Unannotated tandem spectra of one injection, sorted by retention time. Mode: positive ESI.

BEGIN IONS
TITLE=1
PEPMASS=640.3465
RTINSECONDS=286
122.0347 6
139.0883 10
140.0468 7
147.0215 19
152.0479 3
167.0130 3
167.0607 7
185.0724 12
188.0728 11
203.0854 18
204.0699 3
211.0539 3
220.0204 4
221.0970 7
294.0623 5
301.0689 7
301.0954 8
331.1796 4
333.1939 100
334.1971 15
335.2083 11
337.2645 72
338.2679 18
538.2890 10
556.3008 21
557.3044 6
637.3444 6
638.3478 3
END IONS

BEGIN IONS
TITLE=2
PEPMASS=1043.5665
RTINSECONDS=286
102.0285 4
147.0228 3
178.0497 4
184.0537 18
261.2077 3
263.2221 4
335.2490 18
337.2639 100
338.2687 17
339.2720 4
415.2197 3
417.2292 3
458.2573 6
476.2723 32
477.2802 8
478.2887 14
498.2530 3
518.3231 3
520.3384 12
521.3458 4
522.2799 6
523.2869 4
536.3033 5
542.3152 4
566.3189 4
1039.6080 8
1040.6016 8
1041.6147 7
END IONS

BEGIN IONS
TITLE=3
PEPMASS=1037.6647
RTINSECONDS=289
104.0799 11
184.0542 72
185.0576 5
216.0472 7
263.2243 6
306.2696 7
337.2649 80
338.2693 16
460.2770 23
461.2859 6
471.1998 6
478.2905 100
479.2907 26
480.2951 5
481.2262 5
483.2481 6
500.2749 11
518.3222 69
519.3267 15
520.3378 28
521.3400 11
540.3052 9
542.3174 13
601.3313 8
993.5269 6
1034.5819 5
1035.5482 8
1037.6605 6
END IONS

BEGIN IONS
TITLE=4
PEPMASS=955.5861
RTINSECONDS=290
216.0465 4
263.2234 4
306.2685 6
337.2648 84
338.2681 18
339.2708 2
417.2345 4
460.2783 25
461.2822 7
478.2892 100
479.2927 26
480.2947 4
END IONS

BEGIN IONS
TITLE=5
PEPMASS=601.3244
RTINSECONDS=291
95.0578 5
104.0806 7
135.0933 5
149.0484 35
164.0497 5
165.0450 27
167.0611 62
168.0622 6
172.0757 9
182.0611 10
183.0578 4
184.0524 5
185.0724 35
229.0224 6
247.0346 37
249.0464 8
262.0360 11
263.0305 5
265.0452 100
266.0495 10
337.2641 50
338.2672 11
339.0901 5
473.1946 5
583.3135 15
584.3112 8
599.3101 7
601.3239 29
END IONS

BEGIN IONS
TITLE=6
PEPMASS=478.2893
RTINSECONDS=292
81.0403 4
93.0422 4
95.0567 7
98.9567 4
105.0438 4
107.0579 5
109.0744 9
121.0753 2
123.0911 3
133.0775 3
135.0932 4
137.1100 3
147.0959 4
149.1080 2
153.0074 3
154.9885 4
165.1447 3
173.0006 3
175.1272 4
196.0553 11
245.2128 3
263.2231 4
306.2680 19
307.2719 5
337.2650 100
338.2687 26
339.2729 4
458.2959 3
END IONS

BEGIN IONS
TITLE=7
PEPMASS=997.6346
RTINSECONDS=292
104.0801 10
184.0543 20
502.3275 5
520.3378 100
521.3407 28
522.3456 6
542.3215 6
END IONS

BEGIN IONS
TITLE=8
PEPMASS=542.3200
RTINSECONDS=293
86.0672 5
104.0799 39
105.0831 3
146.9592 22
184.0538 14
337.2655 13
338.2675 3
439.2162 3
455.2143 3
483.2447 100
484.2480 29
485.2507 4
542.3196 13
END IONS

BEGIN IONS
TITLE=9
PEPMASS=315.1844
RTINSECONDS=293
117.0440 3
129.0455 2
131.0613 6
145.0420 7
147.0578 8
147.0944 2
157.0432 7
159.0955 2
171.0598 14
171.0966 2
172.0651 2
173.0754 4
187.0928 100
188.0964 12
199.0939 16
209.1152 7
213.1106 15
227.1271 8
251.1653 2
269.1776 5
315.1848 13
END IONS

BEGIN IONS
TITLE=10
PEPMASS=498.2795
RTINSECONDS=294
81.0389 2
95.0574 3
98.9569 3
109.0742 2
144.0795 6
154.9890 5
173.0006 4
184.0533 2
236.1342 100
237.1369 10
313.2639 31
314.2659 7
326.2587 4
457.2254 3
478.3483 17
479.3545 4
495.3057 19
496.3087 11
496.3594 85
END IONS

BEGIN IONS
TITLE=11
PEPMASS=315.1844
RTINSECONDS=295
131.0611 7
133.0768 4
145.0415 10
147.0574 10
149.0737 10
157.0441 9
159.0950 6
171.0595 16
171.0970 5
172.0658 4
173.0753 7
175.0909 12
187.0928 100
188.0964 12
189.1075 6
197.1149 5
199.0934 17
201.1101 5
209.1145 8
213.1106 18
215.1260 5
227.1261 7
253.1809 6
269.1760 5
271.1920 17
298.0707 6
313.0968 5
315.1843 13
END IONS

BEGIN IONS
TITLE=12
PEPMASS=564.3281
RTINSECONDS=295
95.0572 3
109.0749 2
112.0486 10
121.0756 3
130.0619 100
131.0652 9
132.0746 2
133.0779 2
148.0747 6
155.0242 2
155.0869 2
184.0537 2
195.0474 2
228.0502 2
291.1830 4
337.2643 37
338.2676 10
347.2065 3
561.3295 2
561.3748 3
564.3304 3
END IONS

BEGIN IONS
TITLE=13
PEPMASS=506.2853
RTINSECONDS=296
72.0129 44
95.0568 16
104.0790 15
107.0594 10
119.0593 12
121.0756 15
133.0773 13
135.0941 12
147.0934 12
181.0289 38
182.0338 10
184.0537 100
271.1188 22
325.0602 55
326.0659 19
327.0740 12
337.2636 71
338.2686 10
339.0777 26
351.0780 12
365.0937 32
366.0951 11
377.0951 11
489.1891 10
503.1660 13
503.2763 13
504.1714 15
504.2822 15
END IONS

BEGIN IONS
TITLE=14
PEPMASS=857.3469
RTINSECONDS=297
104.0801 7
147.0211 9
155.0481 5
162.0560 6
184.0546 21
337.2653 13
391.2379 16
439.2201 6
455.1796 8
455.2133 8
457.2291 100
458.2310 23
471.1796 7
473.1931 25
474.1969 9
478.2156 6
483.2474 12
542.2859 56
543.2878 17
544.2945 6
558.2499 34
559.2521 16
564.2664 12
853.5070 7
854.4971 6
855.4718 11
855.5725 14
857.3503 19
END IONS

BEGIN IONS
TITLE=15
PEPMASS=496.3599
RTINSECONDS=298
144.0793 4
162.0913 3
236.1342 100
237.1374 12
478.3491 10
479.3527 3
496.3604 42
END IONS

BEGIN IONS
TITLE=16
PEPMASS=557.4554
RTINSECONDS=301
81.0393 5
95.0572 6
105.0426 5
109.0747 7
119.0598 6
121.0763 5
123.0918 6
133.0772 8
135.0928 5
145.0781 6
147.0946 8
149.1105 5
161.1110 10
173.1129 5
175.1282 7
187.1285 5
189.1449 5
203.1617 5
279.2181 5
291.2193 5
303.2211 5
317.2369 8
331.2531 6
373.3019 8
387.3183 5
401.3356 6
539.4443 7
557.4547 100
END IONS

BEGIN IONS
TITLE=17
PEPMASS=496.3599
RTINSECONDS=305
144.0790 5
236.1340 100
237.1373 11
478.3490 9
479.3527 3
480.3648 8
496.3599 46
END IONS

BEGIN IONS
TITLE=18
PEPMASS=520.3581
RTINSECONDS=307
104.0797 5
184.0541 24
417.2916 16
418.2951 5
433.2871 100
434.2910 29
435.2941 4
461.2826 3
520.3583 21
END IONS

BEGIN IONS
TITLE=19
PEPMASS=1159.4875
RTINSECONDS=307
155.0477 11
156.0515 3
184.0543 2
241.0933 5
327.1349 2
337.2635 3
433.2891 2
453.1692 2
498.3767 27
499.3804 7
520.3591 21
521.3618 7
522.3561 4
534.2463 2
536.3264 4
539.2100 4
625.2464 4
643.2608 2
711.2822 3
729.2983 2
797.3234 3
806.5193 2
815.3448 2
883.3641 2
901.3663 2
969.4036 2
1055.4359 2
1159.4869 100
END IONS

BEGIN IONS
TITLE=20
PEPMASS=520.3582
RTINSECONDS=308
104.0799 6
184.0541 25
417.2911 14
418.2942 5
433.2869 100
434.2903 29
435.2936 4
461.2829 3
520.3574 18
END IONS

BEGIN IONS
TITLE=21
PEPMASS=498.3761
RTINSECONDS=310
144.0788 6
236.1340 100
237.1371 12
480.3647 16
481.3682 5
496.3597 7
498.3756 79
END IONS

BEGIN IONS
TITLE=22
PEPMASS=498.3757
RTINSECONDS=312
144.0788 7
187.0924 2
236.1337 100
237.1376 12
327.2802 3
478.3514 2
480.3647 16
481.3693 4
496.3595 13
498.3754 69
END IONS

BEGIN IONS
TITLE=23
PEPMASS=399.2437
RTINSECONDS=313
83.0557 7
98.9565 46
101.0682 24
102.0722 2
124.9750 20
142.9874 40
199.0545 100
200.0586 6
243.0837 5
294.3025 3
299.1498 17
300.1530 3
END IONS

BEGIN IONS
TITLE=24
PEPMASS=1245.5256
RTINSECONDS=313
155.0484 14
156.0519 3
173.0608 2
241.0923 5
242.0959 2
259.1056 2
327.1332 3
328.1343 1
345.1448 2
346.1507 2
367.1280 1
413.1728 1
453.1666 2
539.2075 4
557.2181 1
625.2446 4
643.2565 2
711.2910 4
729.2983 2
797.3270 3
815.3395 2
883.3654 2
901.3745 2
969.4116 1
987.4114 1
1055.4347 2
1159.4854 1
1245.5239 100
END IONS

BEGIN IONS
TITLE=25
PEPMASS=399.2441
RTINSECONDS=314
79.0241 3
81.0393 4
83.0562 14
93.0410 3
95.0582 4
98.9563 79
101.0686 37
102.0690 3
107.0601 4
116.9687 4
119.0592 4
124.9755 33
133.0796 5
142.9880 47
149.0732 4
159.0965 3
163.0896 4
171.0986 3
173.1121 3
185.1124 3
187.1295 3
199.0544 100
200.0590 8
209.1174 3
243.0816 5
299.1504 19
337.1960 6
399.2455 5
END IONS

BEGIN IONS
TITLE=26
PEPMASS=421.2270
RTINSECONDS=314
95.0575 4
98.9567 3
103.0255 2
105.0431 2
107.0592 3
109.0759 2
124.0142 2
131.0252 7
132.0768 2
135.0913 3
141.0657 4
146.9592 53
154.9885 3
159.0923 2
161.1112 2
164.9706 2
173.0758 2
173.1121 2
175.1276 2
203.0267 12
221.0388 34
222.0432 2
321.1338 67
322.1376 8
323.1427 3
333.1717 2
406.3039 2
421.2265 100
END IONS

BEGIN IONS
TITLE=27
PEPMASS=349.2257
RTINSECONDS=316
107.0589 3
131.0618 2
133.0767 4
135.0931 3
141.0464 4
143.0605 4
155.0647 15
157.0788 2
159.0953 11
160.0978 2
169.0811 7
171.0963 6
173.1131 9
183.0972 5
185.1169 5
197.1144 14
210.1219 3
211.1323 23
212.1331 5
253.1806 100
254.1846 27
255.1893 3
281.1763 3
313.2068 7
347.2572 2
349.2254 17
END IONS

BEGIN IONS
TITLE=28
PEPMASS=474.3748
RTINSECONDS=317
144.0791 5
236.1340 100
237.1373 12
313.2617 2
456.3637 15
457.3673 6
474.3743 72
END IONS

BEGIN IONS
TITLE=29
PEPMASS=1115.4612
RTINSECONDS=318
95.0182 6
128.0838 11
135.0560 7
135.0943 12
147.0240 12
155.0508 7
177.0921 8
184.0538 12
191.0882 9
191.1283 7
197.1137 7
217.1370 10
223.1211 7
259.1596 6
337.2654 14
367.1306 7
457.2328 7
539.2086 7
584.3287 7
625.2663 6
688.3865 7
711.2809 10
1111.7047 8
1112.6136 8
1113.5930 10
1113.6754 15
1113.7476 8
1115.4706 100
END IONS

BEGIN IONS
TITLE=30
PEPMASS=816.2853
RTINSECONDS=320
91.0255 8
291.0533 14
292.0566 3
309.0649 100
310.0682 20
311.0709 3
321.0655 5
399.1162 17
400.1194 5
427.1119 3
563.1682 3
703.1962 2
816.2827 3
END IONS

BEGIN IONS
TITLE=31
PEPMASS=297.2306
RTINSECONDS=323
67.0219 5
79.0238 6
81.0400 18
83.0552 8
91.0258 4
93.0417 10
95.0572 27
97.0732 9
105.0439 5
107.0587 12
109.0748 18
113.0330 6
119.0597 4
121.0755 12
123.0912 4
125.0707 5
131.0611 4
133.0770 4
135.0933 13
139.0901 3
141.1034 5
145.0783 4
149.1098 6
169.1380 28
183.1186 100
184.1217 7
251.2228 12
279.2197 4
END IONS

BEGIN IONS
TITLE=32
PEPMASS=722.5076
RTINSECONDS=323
85.0718 7
87.0147 8
89.0308 39
121.0397 13
131.0460 11
133.0620 99
134.0654 6
147.0579 14
149.0737 7
165.0703 22
175.0767 11
177.0924 52
191.0879 7
209.1001 11
211.1164 6
221.1228 11
247.1913 69
248.1947 14
265.1507 6
273.2085 13
291.2200 100
292.2234 23
317.2371 6
335.2484 16
705.4810 31
706.4849 14
719.3994 12
722.5077 50
END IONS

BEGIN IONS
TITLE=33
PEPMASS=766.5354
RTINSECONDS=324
85.0715 8
87.0149 10
89.0308 48
121.0399 12
131.0461 13
133.0619 100
134.0656 7
147.0578 15
149.0737 7
163.0904 6
165.0703 20
175.0772 13
177.0923 49
191.0872 8
209.1004 10
221.1216 12
247.1912 69
248.1946 13
273.2086 12
291.2200 100
292.2239 21
317.2369 7
335.2486 16
749.5073 28
750.5118 13
763.4246 37
764.4283 18
766.5347 55
END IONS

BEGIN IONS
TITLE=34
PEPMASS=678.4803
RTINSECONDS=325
85.0712 8
87.0146 7
89.0307 44
121.0392 18
131.0464 7
133.0620 97
134.0656 8
135.0564 7
147.0580 15
149.0729 11
163.0903 8
165.0702 25
177.0920 44
191.0881 6
209.0995 12
221.1222 10
247.1911 77
248.1942 13
273.2077 10
291.2198 100
292.2239 21
335.2480 15
535.3066 7
661.4529 23
662.4567 12
675.3716 15
676.3721 8
678.4787 26
END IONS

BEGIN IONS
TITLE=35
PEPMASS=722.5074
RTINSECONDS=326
85.0721 10
87.0148 7
89.0306 39
121.0394 19
133.0617 100
135.0571 11
147.0579 20
149.0735 18
163.0908 9
165.0698 19
175.0759 9
177.0928 43
209.1009 11
221.1222 11
247.1910 53
248.1945 12
273.2087 8
283.1932 10
291.2195 98
292.2228 20
317.2363 6
335.2478 13
705.4799 27
706.4810 12
719.3998 20
719.4738 8
720.3965 11
722.5067 38
END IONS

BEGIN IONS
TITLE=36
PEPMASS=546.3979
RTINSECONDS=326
71.0545 7
85.0716 11
89.0305 45
121.0393 53
133.0619 92
134.0653 6
147.0578 23
149.0732 9
163.0905 9
165.0703 53
166.0734 6
177.0921 31
191.0884 5
209.0997 23
221.1225 5
247.1910 100
248.1950 23
273.2082 5
291.2198 96
292.2231 20
315.1695 7
335.2485 11
359.1960 6
403.2257 36
404.2289 10
529.3710 24
530.3740 9
546.3987 5
END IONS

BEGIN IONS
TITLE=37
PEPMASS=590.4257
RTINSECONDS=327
71.0540 7
85.0710 9
89.0305 43
121.0394 32
133.0619 86
134.0648 7
135.0565 11
145.0777 4
147.0579 22
149.0732 17
163.0899 12
165.0701 39
166.0741 6
177.0923 29
191.0878 6
193.1033 6
209.1002 13
221.1232 9
247.1913 78
248.1946 18
273.2088 6
291.2202 100
292.2241 25
335.2487 12
447.2539 12
573.3981 26
574.4036 10
590.4265 10
END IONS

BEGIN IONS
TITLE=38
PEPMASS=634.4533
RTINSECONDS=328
85.0716 11
89.0308 47
121.0394 35
133.0621 100
135.0571 23
147.0578 28
149.0736 38
163.0902 16
165.0701 39
177.0921 40
193.1028 10
209.1004 15
221.1223 12
247.1908 55
248.1940 18
273.2090 11
291.2195 87
292.2243 22
299.1897 11
315.1824 10
319.2142 33
335.2112 11
335.2469 13
491.2820 13
617.4268 25
618.4272 15
631.3468 9
634.4474 18
END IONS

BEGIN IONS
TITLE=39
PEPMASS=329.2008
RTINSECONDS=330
117.0443 2
145.0426 2
157.0432 4
159.0955 3
171.0600 20
172.0644 3
187.0926 100
188.0963 11
199.0935 11
200.0967 2
209.1157 4
213.1104 25
214.1136 4
226.1200 3
227.1271 14
269.1758 9
329.2005 2
END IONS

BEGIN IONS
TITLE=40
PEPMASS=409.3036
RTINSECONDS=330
119.0598 40
123.0919 36
131.0602 64
133.0774 59
145.0786 72
147.0935 68
155.0632 43
157.0785 74
159.0958 57
175.0916 36
183.0972 85
185.1120 39
187.0933 37
195.0995 42
197.1137 83
199.1307 48
209.1158 59
211.1317 45
223.1331 52
237.1503 68
238.1567 46
239.1628 46
265.1454 43
351.1848 55
363.2989 52
381.3071 37
391.2914 92
409.3033 100
END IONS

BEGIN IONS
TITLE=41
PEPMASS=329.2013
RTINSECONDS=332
107.0592 3
109.0747 19
117.0434 3
121.0759 3
131.0610 4
145.0413 4
147.0580 9
147.0936 4
149.0730 21
157.0429 6
159.0956 4
163.0910 5
171.0596 22
175.0915 13
187.0927 100
188.0965 13
189.1084 12
197.1149 3
199.0951 12
201.1107 3
209.1144 4
213.1109 27
215.1254 3
227.1268 11
253.1812 4
269.1768 7
271.1924 62
272.1954 5
END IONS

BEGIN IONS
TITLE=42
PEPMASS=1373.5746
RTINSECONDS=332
155.0485 15
156.0517 3
215.0748 3
241.0913 4
301.1158 3
302.1214 1
327.1341 2
367.1292 1
387.1568 2
388.1619 1
453.1709 2
539.2094 2
599.2363 1
625.2465 2
685.2703 1
711.2891 3
771.3145 1
797.3269 2
798.3279 1
857.3483 2
883.3680 2
943.3870 1
969.4049 2
1055.4309 2
1141.4810 1
1369.6222 1
1370.6343 2
1373.5721 100
END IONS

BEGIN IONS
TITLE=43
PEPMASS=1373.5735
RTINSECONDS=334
147.0178 7
155.0474 11
155.0871 6
162.0570 7
163.0533 7
165.0685 7
178.0449 9
184.0547 10
212.1082 6
241.0888 17
283.1588 8
287.1295 7
295.1865 6
299.1931 12
301.1112 7
305.1754 6
319.2237 8
337.2707 7
413.1780 7
500.2868 6
633.3466 6
693.3622 6
758.4100 7
1369.7343 7
1369.8667 8
1371.6614 8
1371.7487 10
1373.5834 100
END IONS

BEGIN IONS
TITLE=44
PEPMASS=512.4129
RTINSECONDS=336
89.0309 40
107.0596 32
121.0774 33
125.0707 33
133.0622 88
135.0933 30
147.0941 25
159.0969 28
165.0705 29
173.1149 29
177.0943 56
184.0540 27
191.1579 50
236.1357 41
261.2052 34
283.2496 34
305.2390 28
357.1872 27
359.1974 28
429.2578 100
443.2687 32
468.3149 41
493.3257 51
496.3591 29
509.3195 92
509.3781 28
510.3273 33
510.4022 29
END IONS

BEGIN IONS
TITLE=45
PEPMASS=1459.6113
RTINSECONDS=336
69.0015 1
155.0486 18
156.0523 3
215.0746 3
241.0923 5
242.0963 1
301.1150 3
327.1351 3
345.1458 1
367.1306 1
387.1583 3
388.1606 1
453.1686 2
539.2080 2
625.2469 3
711.2839 3
771.3109 2
797.3254 2
857.3443 2
883.3625 3
884.3696 1
943.3821 1
969.4003 2
1055.4448 2
1141.4783 1
1455.6622 2
1456.6636 2
1459.6110 100
END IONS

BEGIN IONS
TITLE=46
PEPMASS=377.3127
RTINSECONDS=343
69.0381 6
81.0396 5
83.0562 6
93.0413 6
107.0588 7
121.0769 6
142.0554 7
143.0620 5
149.1097 10
155.0642 5
157.0796 100
158.0827 14
159.0954 52
160.0988 7
171.0965 9
183.0980 9
195.0985 6
197.1151 8
211.1309 7
223.1313 6
225.1480 5
237.1473 7
249.1491 5
251.1656 11
252.1716 15
253.1790 9
375.2982 7
377.3122 53
END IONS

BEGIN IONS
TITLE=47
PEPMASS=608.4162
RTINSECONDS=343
84.9984 3
107.0591 3
109.0755 2
121.0759 3
135.0923 2
145.0773 2
147.0954 2
149.1104 3
157.0791 9
159.0958 8
161.0746 2
161.1117 2
171.0964 4
173.0754 2
175.1279 2
191.0881 3
191.1597 2
253.1809 4
377.3132 100
378.3158 32
379.3161 4
393.3045 3
519.2352 2
547.2356 4
579.2587 3
605.3916 2
605.4205 2
END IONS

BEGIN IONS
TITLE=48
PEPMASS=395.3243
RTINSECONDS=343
69.0378 19
83.0563 12
157.0803 70
159.0952 19
169.0806 12
171.0970 13
175.0896 17
183.0974 30
195.0981 41
197.1140 26
199.1292 12
207.0980 19
208.1053 16
209.1152 42
210.1224 14
211.1308 37
221.1170 21
222.1240 12
223.1322 45
234.1251 22
235.1328 65
236.1366 14
249.1494 100
250.1562 88
251.1640 73
375.2966 91
376.2988 21
377.3105 13
END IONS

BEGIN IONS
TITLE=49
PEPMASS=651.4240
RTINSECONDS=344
109.0753 12
123.0903 11
133.0782 14
147.0936 22
159.0957 18
167.0845 11
171.0967 13
173.1121 41
184.0540 14
185.1114 15
187.0916 16
191.1618 26
253.1816 16
271.1915 15
299.1906 12
301.2025 26
315.1885 32
316.1948 14
317.2010 25
331.1815 18
337.2641 19
349.1880 12
377.3125 100
378.3148 27
648.4073 12
648.4536 14
649.4038 34
649.4282 36
END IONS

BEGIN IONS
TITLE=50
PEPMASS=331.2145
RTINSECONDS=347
107.0580 6
119.0595 6
133.0754 6
142.0546 5
145.0783 6
147.0549 8
147.0914 8
151.0957 5
157.0797 5
161.0746 6
161.1111 7
171.0636 13
187.0944 12
187.1284 8
191.1600 5
199.1287 6
203.0915 9
223.1370 5
227.1258 5
231.1278 5
269.1805 6
311.0436 11
314.0704 9
329.2331 10
331.2147 100
END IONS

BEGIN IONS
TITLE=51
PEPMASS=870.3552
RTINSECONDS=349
69.0021 16
129.0293 8
135.0951 10
147.0224 11
147.0945 8
155.0485 44
162.0543 8
174.0553 15
184.0538 72
185.0595 9
211.1321 7
215.0732 10
281.0868 9
334.2311 8
367.1268 20
409.3029 11
410.3082 7
427.3138 18
453.1685 19
479.2654 7
539.2091 15
797.3162 7
866.5100 8
866.5807 10
866.6461 14
867.5637 31
868.5723 23
870.3556 100
END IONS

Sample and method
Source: Cortinarius flexipes
Instrument: impact HD
Setting: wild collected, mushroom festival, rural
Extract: methanol
Material: mushroom fruiting body tissue
Study: Mount Pisgah Mushrooms 2019 Samples
